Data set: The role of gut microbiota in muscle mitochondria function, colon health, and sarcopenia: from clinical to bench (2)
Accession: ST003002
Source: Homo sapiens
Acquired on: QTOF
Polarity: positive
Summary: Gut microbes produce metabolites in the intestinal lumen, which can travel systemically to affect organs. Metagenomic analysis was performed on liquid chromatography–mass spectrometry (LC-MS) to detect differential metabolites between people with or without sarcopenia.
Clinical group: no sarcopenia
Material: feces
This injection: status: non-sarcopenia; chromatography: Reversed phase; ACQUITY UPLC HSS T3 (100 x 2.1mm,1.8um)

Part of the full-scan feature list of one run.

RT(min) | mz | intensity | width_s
4.61 | 448.341 | 9.8e2 | 4
4.61 | 430.330 | 9.5e2 | 3
4.61 | 151.096 | 8.6e2 | 5
4.61 | 166.087 | 7.5e2 | 3
4.61 | 180.102 | 6.8e2 | 4
4.61 | 216.033 | 5.4e2 | 2
4.61 | 317.138 | 5.2e2 | 4
4.61 | 277.141 | 5.1e2 | 6
4.61 | 175.006 | 4.2e2 | 3
4.61 | 349.175 | 4.1e2 | 5
4.61 | 343.161 | 8.5e2 | 3
4.61 | 194.081 | 8.4e2 | 3
4.61 | 301.154 | 7.8e2 | 4
4.61 | 224.185 | 6.3e2 | 3
4.61 | 325.153 | 5.2e2 | 4
4.61 | 609.325 | 5.0e2 | 9
4.61 | 245.115 | 4.9e2 | 3
4.61 | 621.327 | 4.5e2 | 2
4.62 | 420.226 | 5.6e2 | 3
4.62 | 133.086 | 3.8e2 | 3
4.64 | 369.224 | 6.9e2 | 3
4.64 | 87.044 | 3.9e2 | 19
4.64 | 645.323 | 3.5e2 | 2
4.64 | 179.106 | 2.9e2 | 3
4.65 | 325.199 | 3.3e2 | 8
4.66 | 301.118 | 5.7e2 | 3
4.66 | 262.981 | 3.9e2 | 5
4.66 | 291.195 | 2.5e2 | 2
4.66 | 335.159 | 6.8e2 | 2
4.66 | 251.164 | 4.2e2 | 3
4.66 | 349.198 | 3.8e2 | 14
4.67 | 303.134 | 8.6e2 | 3
4.67 | 357.141 | 5.0e2 | 2
4.69 | 205.060 | 1.0e3 | 3
4.69 | 155.047 | 7.1e2 | 3
4.71 | 631.280 | 7.9e2 | 6
4.71 | 315.137 | 4.9e2 | 7
4.71 | 635.278 | 3.1e2 | 3
4.73 | 267.121 | 3.5e2 | 2
4.74 | 357.142 | 3.4e2 | 2
4.74 | 301.154 | 3.2e2 | 2
4.75 | 659.302 | 5.4e2 | 2
4.75 | 357.118 | 5.0e2 | 2
4.75 | 194.081 | 4.8e2 | 2
4.75 | 336.253 | 2.8e2 | 2
4.79 | 279.158 | 3.0e2 | 3
4.80 | 82.998 | 3.7e2 | 10
4.81 | 589.299 | 3.3e2 | 5
4.82 | 422.289 | 4.7e2 | 4
4.83 | 448.222 | 9.1e2 | 10
4.83 | 420.273 | 4.5e2 | 7
4.84 | 643.308 | 4.8e2 | 12
4.84 | 199.133 | 3.3e2 | 4
4.85 | 211.169 | 3.2e2 | 6
4.86 | 99.980 | 3.3e2 | 5
4.87 | 261.101 | 3.6e2 | 6
4.88 | 130.159 | 3.6e2 | 5
4.88 | 608.313 | 2.7e2 | 4
4.88 | 369.224 | 2.6e2 | 4
4.89 | 357.178 | 4.0e2 | 2
4.89 | 327.215 | 3.5e2 | 9
4.89 | 265.141 | 3.3e2 | 3
4.89 | 113.060 | 3.0e2 | 3
4.89 | 307.152 | 2.7e2 | 4
4.89 | 291.195 | 2.6e2 | 5
4.90 | 444.151 | 6.7e2 | 3
4.90 | 389.203 | 5.7e2 | 3
4.91 | 607.311 | 6.4e2 | 13
4.91 | 99.044 | 3.9e2 | 6
4.91 | 300.216 | 2.9e2 | 4
4.93 | 194.081 | 4.4e2 | 2
4.94 | 336.253 | 1.1e3 | 6
4.94 | 403.162 | 1.0e3 | 3
4.94 | 232.094 | 9.0e2 | 3
4.94 | 240.123 | 8.0e2 | 3
4.94 | 373.174 | 3.2e2 | 6
4.95 | 351.190 | 1.0e3 | 6
4.96 | 422.290 | 4.7e2 | 4
4.96 | 255.159 | 3.9e2 | 48
4.96 | 625.355 | 3.5e2 | 3
4.97 | 107.967 | 3.1e2 | 9
4.98 | 281.135 | 2.8e2 | 4
4.98 | 337.162 | 2.7e2 | 2
5.00 | 253.142 | 5.5e2 | 52
5.00 | 261.101 | 3.8e2 | 12
5.00 | 341.193 | 3.7e2 | 3
5.00 | 332.206 | 2.8e2 | 5
5.00 | 334.237 | 2.8e2 | 3
5.01 | 213.149 | 5.2e2 | 73
5.01 | 257.080 | 5.0e2 | 3
5.01 | 82.998 | 3.7e2 | 21
5.02 | 99.044 | 3.9e2 | 9
5.03 | 225.148 | 6.6e2 | 36
5.04 | 396.270 | 6.8e2 | 4
5.04 | 265.141 | 5.2e2 | 47
5.04 | 211.169 | 4.4e2 | 35
5.05 | 113.060 | 4.2e2 | 33
5.05 | 99.980 | 4.1e2 | 26
5.05 | 95.049 | 2.4e2 | 7
5.06 | 381.187 | 3.3e2 | 12
5.07 | 195.138 | 7.6e2 | 47
5.07 | 387.189 | 6.5e2 | 3
5.07 | 355.168 | 3.5e2 | 3
5.07 | 293.137 | 3.0e2 | 5
5.08 | 81.070 | 5.6e2 | 77
5.08 | 297.168 | 5.0e2 | 13
5.08 | 193.122 | 3.8e2 | 12
5.08 | 337.162 | 3.1e2 | 7
5.08 | 281.135 | 2.4e2 | 2
5.09 | 367.209 | 1.1e3 | 12
5.09 | 283.190 | 3.7e2 | 8
5.09 | 211.133 | 3.6e2 | 22
5.09 | 221.115 | 3.5e2 | 22
5.09 | 291.195 | 3.3e2 | 21
5.10 | 545.310 | 1.0e3 | 7
5.10 | 309.205 | 9.0e2 | 56
5.10 | 452.311 | 4.5e2 | 8
5.10 | 127.075 | 4.3e2 | 35
5.11 | 321.168 | 4.0e2 | 19
5.11 | 251.125 | 3.1e2 | 16
5.12 | 235.131 | 6.2e2 | 57
5.12 | 353.207 | 4.4e2 | 2
5.13 | 361.162 | 6.2e2 | 4
5.13 | 262.981 | 4.8e2 | 30
5.13 | 338.967 | 4.3e2 | 33
5.13 | 309.167 | 3.8e2 | 29
5.14 | 114.064 | 8.3e2 | 3
5.14 | 363.177 | 3.3e2 | 12
5.15 | 635.163 | 7.3e2 | 2
5.15 | 345.051 | 6.7e2 | 3
5.15 | 428.173 | 5.8e2 | 3
5.15 | 146.071 | 5.6e2 | 3
5.15 | 242.130 | 4.2e2 | 3
5.15 | 70.056 | 3.1e2 | 2
5.15 | 85.065 | 3.0e2 | 11
5.16 | 259.096 | 7.6e2 | 3
5.16 | 163.042 | 5.2e2 | 2
5.16 | 331.164 | 4.1e2 | 2
5.16 | 187.065 | 3.8e2 | 10
5.17 | 543.295 | 6.4e2 | 6
5.17 | 327.215 | 2.7e2 | 4
5.18 | 342.227 | 5.6e2 | 56
5.18 | 577.334 | 3.7e2 | 9
5.20 | 339.178 | 5.5e2 | 12
5.20 | 387.190 | 6.6e2 | 3
5.23 | 706.357 | 3.3e2 | 3
5.24 | 193.121 | 3.2e2 | 9
5.25 | 95.049 | 2.6e2 | 5
5.25 | 99.044 | 2.3e2 | 4
5.25 | 359.146 | 7.0e2 | 4
5.25 | 95.086 | 6.1e2 | 17
5.25 | 337.162 | 4.5e2 | 21
5.25 | 305.173 | 4.3e2 | 16
5.26 | 212.165 | 4.8e2 | 2
5.26 | 252.158 | 3.1e2 | 2
5.27 | 295.152 | 5.1e2 | 54
5.27 | 171.138 | 4.9e2 | 3
5.29 | 180.102 | 8.5e2 | 3
5.29 | 303.170 | 4.1e2 | 2
5.30 | 321.180 | 9.4e2 | 2
5.30 | 291.122 | 5.5e2 | 2
5.30 | 309.087 | 1.1e3 | 3
5.30 | 167.038 | 1.0e3 | 3
5.30 | 208.065 | 8.2e2 | 2
5.30 | 325.026 | 7.7e2 | 2
5.30 | 227.059 | 7.0e2 | 2
5.30 | 107.967 | 3.7e2 | 4
5.30 | 327.215 | 3.4e2 | 6
5.31 | 94.041 | 4.0e2 | 68
5.31 | 363.178 | 2.6e2 | 6
5.33 | 271.025 | 1.1e3 | 5
5.33 | 335.196 | 7.4e2 | 3
5.34 | 210.112 | 1.1e3 | 3
5.34 | 267.158 | 5.5e2 | 52
5.34 | 345.094 | 3.7e2 | 2
5.34 | 211.013 | 3.7e2 | 3
5.34 | 230.049 | 8.4e2 | 4
5.34 | 437.057 | 8.2e2 | 3
5.34 | 251.163 | 6.2e2 | 52
5.34 | 321.176 | 5.1e2 | 3
5.34 | 317.150 | 5.0e2 | 4
5.34 | 301.154 | 4.4e2 | 2
5.34 | 214.072 | 2.9e2 | 2
5.34 | 297.168 | 2.6e2 | 8
5.35 | 421.080 | 4.5e2 | 2
5.36 | 200.165 | 7.3e2 | 13
5.36 | 365.193 | 6.5e2 | 40
5.36 | 222.147 | 5.1e2 | 10
5.36 | 381.188 | 3.2e2 | 10
5.37 | 347.011 | 4.8e2 | 4
5.37 | 303.170 | 4.0e2 | 2
5.39 | 193.121 | 5.3e2 | 13
5.40 | 216.195 | 9.1e2 | 3
5.40 | 95.049 | 3.7e2 | 10
5.44 | 360.237 | 5.8e2 | 73
5.44 | 379.149 | 6.6e2 | 2
5.44 | 301.154 | 3.9e2 | 4
5.44 | 102.969 | 3.3e2 | 7
5.45 | 353.229 | 6.0e2 | 4
5.46 | 130.159 | 3.7e2 | 46
5.46 | 306.242 | 3.5e2 | 3
5.48 | 339.178 | 2.9e2 | 10
5.49 | 334.295 | 4.6e2 | 4
5.49 | 311.220 | 2.7e2 | 3
5.50 | 247.169 | 3.0e2 | 10
5.51 | 307.189 | 6.8e2 | 45
5.51 | 347.160 | 6.5e2 | 3
5.51 | 347.182 | 5.3e2 | 72
5.51 | 269.174 | 2.8e2 | 17
5.51 | 107.967 | 2.7e2 | 4
5.52 | 315.134 | 4.3e2 | 3
5.52 | 369.142 | 3.9e2 | 2
5.53 | 187.064 | 3.5e2 | 16
5.56 | 113.060 | 2.7e2 | 4
5.57 | 448.223 | 1.0e3 | 4
5.57 | 383.203 | 4.2e2 | 61
5.59 | 497.214 | 6.2e2 | 2
5.59 | 207.138 | 3.4e2 | 4
5.59 | 251.125 | 8.1e2 | 4
5.59 | 241.104 | 5.8e2 | 5
5.59 | 99.044 | 2.6e2 | 3
5.60 | 396.271 | 3.2e2 | 9
5.60 | 241.179 | 3.2e2 | 2
5.60 | 95.049 | 3.1e2 | 3
5.61 | 109.101 | 2.4e2 | 4
5.62 | 281.174 | 4.9e2 | 79
5.62 | 290.269 | 2.5e2 | 2
5.63 | 264.233 | 3.5e2 | 3
5.63 | 255.159 | 2.8e2 | 3
5.64 | 130.024 | 8.5e2 | 3
5.64 | 363.155 | 6.8e2 | 3
5.64 | 279.157 | 5.9e2 | 52
5.64 | 111.000 | 4.7e2 | 4
5.64 | 301.154 | 3.0e2 | 16
5.64 | 349.176 | 8.6e2 | 7
5.64 | 317.150 | 8.0e2 | 3
5.64 | 371.157 | 5.7e2 | 6
5.64 | 369.224 | 3.8e2 | 2
5.64 | 93.058 | 3.5e2 | 3
5.65 | 239.164 | 6.8e2 | 37
5.66 | 718.329 | 9.0e2 | 4
5.66 | 249.146 | 6.6e2 | 51
5.66 | 107.070 | 5.3e2 | 52
5.66 | 130.065 | 3.4e2 | 6
5.66 | 311.220 | 2.8e2 | 3
5.67 | 293.211 | 2.6e2 | 6
5.68 | 309.167 | 3.1e2 | 20
5.69 | 211.169 | 3.2e2 | 7
5.70 | 107.967 | 2.8e2 | 11
5.71 | 300.217 | 4.7e2 | 57
5.72 | 303.166 | 3.7e2 | 3
5.74 | 205.106 | 5.1e2 | 4
5.74 | 220.093 | 4.6e2 | 2
5.74 | 94.041 | 3.6e2 | 13
5.74 | 529.889 | 3.3e2 | 6
5.74 | 207.158 | 2.7e2 | 9
5.74 | 247.169 | 2.7e2 | 5
5.75 | 347.160 | 3.1e2 | 2
5.76 | 209.154 | 7.9e2 | 45
5.76 | 82.998 | 3.2e2 | 3
5.78 | 227.164 | 9.5e2 | 28
5.79 | 207.137 | 3.7e2 | 4
5.82 | 263.162 | 3.6e2 | 17
5.82 | 240.987 | 2.9e2 | 8
5.82 | 259.940 | 2.7e2 | 4
5.83 | 225.185 | 4.6e2 | 39
5.84 | 382.154 | 7.5e2 | 2
5.84 | 363.155 | 5.1e2 | 2
5.84 | 321.168 | 3.0e2 | 12
5.85 | 379.296 | 2.4e2 | 4
5.86 | 607.311 | 4.4e2 | 7
5.86 | 629.291 | 3.3e2 | 2
5.87 | 127.075 | 2.9e2 | 8
5.87 | 265.141 | 2.9e2 | 4
5.88 | 504.209 | 7.4e2 | 3
5.88 | 293.172 | 3.3e2 | 4
5.88 | 593.330 | 3.0e2 | 7
5.88 | 82.998 | 3.0e2 | 4
5.88 | 353.229 | 1.0e3 | 5
5.88 | 479.204 | 9.9e2 | 3
5.88 | 913.432 | 7.0e2 | 2
5.88 | 930.459 | 4.8e2 | 2
5.91 | 336.237 | 2.5e2 | 6
5.92 | 247.169 | 3.0e2 | 7
5.92 | 99.044 | 2.3e2 | 6
5.93 | 104.993 | 6.0e2 | 50
5.94 | 529.889 | 4.0e2 | 21
5.94 | 99.980 | 3.4e2 | 6
5.95 | 265.179 | 1.0e3 | 46
5.96 | 240.988 | 3.5e2 | 7
5.97 | 338.967 | 5.4e2 | 49
5.98 | 365.193 | 5.7e2 | 49
5.98 | 241.179 | 4.8e2 | 32
5.98 | 267.195 | 1.1e3 | 5
5.98 | 229.141 | 3.3e2 | 6
5.98 | 237.148 | 3.3e2 | 6
5.99 | 249.185 | 1.1e3 | 3
5.99 | 285.206 | 5.9e2 | 3
5.99 | 353.147 | 4.5e2 | 2
5.99 | 127.075 | 3.0e2 | 7
6.01 | 361.175 | 5.2e2 | 2
6.01 | 235.132 | 2.9e2 | 6
6.02 | 283.190 | 6.1e2 | 50
6.03 | 305.173 | 7.5e2 | 51
6.03 | 341.193 | 3.6e2 | 28
6.03 | 214.180 | 3.4e2 | 3
6.04 | 397.227 | 9.1e2 | 3
6.05 | 269.106 | 7.4e2 | 3
6.05 | 275.123 | 5.2e2 | 3
6.05 | 291.089 | 4.1e2 | 2
6.06 | 130.159 | 4.1e2 | 29
6.06 | 310.133 | 4.1e2 | 2
6.07 | 363.190 | 1.0e3 | 3
6.07 | 349.198 | 6.1e2 | 92
6.07 | 253.179 | 3.3e2 | 17
6.08 | 263.162 | 5.3e2 | 18
6.08 | 381.310 | 4.7e2 | 4
6.08 | 293.172 | 3.3e2 | 13
6.09 | 333.203 | 5.4e2 | 8
6.11 | 319.165 | 3.7e2 | 7
6.11 | 207.159 | 2.8e2 | 6
6.12 | 323.136 | 9.2e2 | 3
6.12 | 223.169 | 5.5e2 | 32
6.13 | 195.137 | 3.6e2 | 6
6.13 | 346.258 | 3.5e2 | 4
6.13 | 186.119 | 3.3e2 | 5
6.13 | 271.227 | 9.4e2 | 3
6.16 | 262.981 | 6.3e2 | 48
6.16 | 257.165 | 3.4e2 | 2
6.18 | 347.183 | 2.8e2 | 2
6.18 | 315.253 | 2.8e2 | 3
6.18 | 297.242 | 4.7e2 | 16
6.21 | 633.327 | 8.7e2 | 4
6.21 | 839.369 | 8.5e2 | 2
6.22 | 539.224 | 9.5e2 | 3
6.22 | 592.319 | 3.7e2 | 9
6.22 | 287.135 | 3.0e2 | 2
6.23 | 145.123 | 5.9e2 | 6
6.23 | 593.329 | 3.4e2 | 6
6.26 | 333.263 | 3.9e2 | 3
6.26 | 300.159 | 3.5e2 | 2
6.26 | 461.252 | 3.5e2 | 2
6.27 | 318.228 | 7.6e2 | 4
6.29 | 441.226 | 6.7e2 | 3
6.31 | 209.154 | 2.8e2 | 4
6.33 | 325.199 | 2.9e2 | 6
6.36 | 256.263 | 4.8e2 | 3
6.36 | 187.065 | 2.9e2 | 2
6.38 | 267.195 | 4.1e2 | 31
6.40 | 293.173 | 2.4e2 | 5
6.41 | 251.201 | 1.1e3 | 3
6.42 | 334.294 | 3.3e2 | 2
6.43 | 406.352 | 1.1e3 | 3
6.43 | 489.248 | 6.3e2 | 3
6.43 | 229.138 | 3.1e2 | 3
6.43 | 206.147 | 2.9e2 | 3
6.44 | 241.179 | 5.2e2 | 49
6.45 | 181.123 | 3.1e2 | 2
6.46 | 290.269 | 5.7e2 | 6
6.47 | 240.988 | 2.8e2 | 7
6.48 | 367.208 | 3.8e2 | 30
6.48 | 319.190 | 3.4e2 | 8
6.49 | 130.159 | 3.5e2 | 14
6.49 | 587.285 | 2.6e2 | 3
6.50 | 294.136 | 3.6e2 | 2
6.51 | 360.238 | 3.7e2 | 18
6.52 | 107.967 | 3.7e2 | 10
6.53 | 318.227 | 2.8e2 | 6
6.54 | 229.139 | 3.6e2 | 4
6.56 | 307.189 | 5.4e2 | 54
6.56 | 347.183 | 3.9e2 | 15
6.56 | 99.980 | 3.3e2 | 3
6.56 | 107.070 | 2.9e2 | 3
6.57 | 186.119 | 2.6e2 | 4
6.57 | 239.163 | 2.5e2 | 4
6.57 | 325.200 | 3.3e2 | 5
6.57 | 535.268 | 2.7e2 | 4
6.58 | 211.169 | 6.9e2 | 10
6.58 | 380.277 | 6.1e2 | 3
6.58 | 420.227 | 4.1e2 | 3
6.60 | 354.233 | 7.5e2 | 7
6.61 | 448.222 | 7.1e2 | 4
6.61 | 109.101 | 4.4e2 | 10
6.61 | 266.151 | 2.8e2 | 6
6.63 | 81.070 | 5.2e2 | 59
6.63 | 997.454 | 4.2e2 | 2
6.64 | 193.159 | 7.7e2 | 7
6.64 | 175.148 | 7.4e2 | 8
6.64 | 95.086 | 6.6e2 | 12
6.64 | 83.085 | 3.0e2 | 3
6.64 | 277.216 | 2.9e2 | 5
6.65 | 263.162 | 5.1e2 | 53
6.65 | 279.093 | 4.3e2 | 3
6.65 | 296.230 | 3.6e2 | 12
6.67 | 157.974 | 3.5e2 | 8
6.67 | 328.248 | 9.7e2 | 50
6.68 | 339.042 | 4.7e2 | 2
6.69 | 158.154 | 6.9e2 | 3
6.70 | 229.141 | 3.0e2 | 3
6.73 | 347.184 | 3.1e2 | 3
